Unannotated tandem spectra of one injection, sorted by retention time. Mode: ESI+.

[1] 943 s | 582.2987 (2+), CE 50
strong (>30%): 197.103 582.299
medium (5-30%): 127.086 140.082 143.081 155.081 158.091 171.076 175.119 214.129 228.417 268.129 390.705 475.738 651.322 683.341 780.400 837.410 950.464 951.485 961.479
weak (<5%): 131.081 211.108 399.197 513.277 573.789 623.317 1007.484

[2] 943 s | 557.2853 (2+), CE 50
strong (>30%): 228.402 228.434
medium (5-30%): 120.621 127.327 130.894 168.013 307.034 385.741 592.734 1018.118

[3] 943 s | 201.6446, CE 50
strong (>30%): 70.065 72.081 84.081
medium (5-30%): 71.176

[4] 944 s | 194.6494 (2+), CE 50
strong (>30%): 84.081
medium (5-30%): 69.070 86.096 129.102
weak (<5%): 56.049 67.054 186.136

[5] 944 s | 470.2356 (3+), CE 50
strong (>30%): 228.418 597.799 598.300 611.791 930.923 1233.051

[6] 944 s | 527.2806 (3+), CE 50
strong (>30%): 228.417
medium (5-30%): 167.399 276.201 292.200 425.353 439.318 520.754 654.848 818.033 1509.209

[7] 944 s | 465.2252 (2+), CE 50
strong (>30%): 117.529 129.102 131.049 137.031 177.236 228.421 261.460 732.064

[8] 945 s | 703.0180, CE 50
strong (>30%): 84.044 86.060 115.087 345.999

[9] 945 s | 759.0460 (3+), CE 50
strong (>30%): 228.410
medium (5-30%): 228.442 911.940
weak (<5%): 363.865 476.565 536.796

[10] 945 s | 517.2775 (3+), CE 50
strong (>30%): 228.398 228.429
medium (5-30%): 160.310 204.106 209.781 318.232 568.504 837.186 1298.893

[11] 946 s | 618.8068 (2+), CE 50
strong (>30%): 197.103 228.408 618.807
medium (5-30%): 129.102 236.160 305.710 725.710

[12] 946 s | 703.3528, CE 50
strong (>30%): 84.044 86.060 125.017 148.961 367.754

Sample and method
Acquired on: Thermo Orbitrap Exploris 240
This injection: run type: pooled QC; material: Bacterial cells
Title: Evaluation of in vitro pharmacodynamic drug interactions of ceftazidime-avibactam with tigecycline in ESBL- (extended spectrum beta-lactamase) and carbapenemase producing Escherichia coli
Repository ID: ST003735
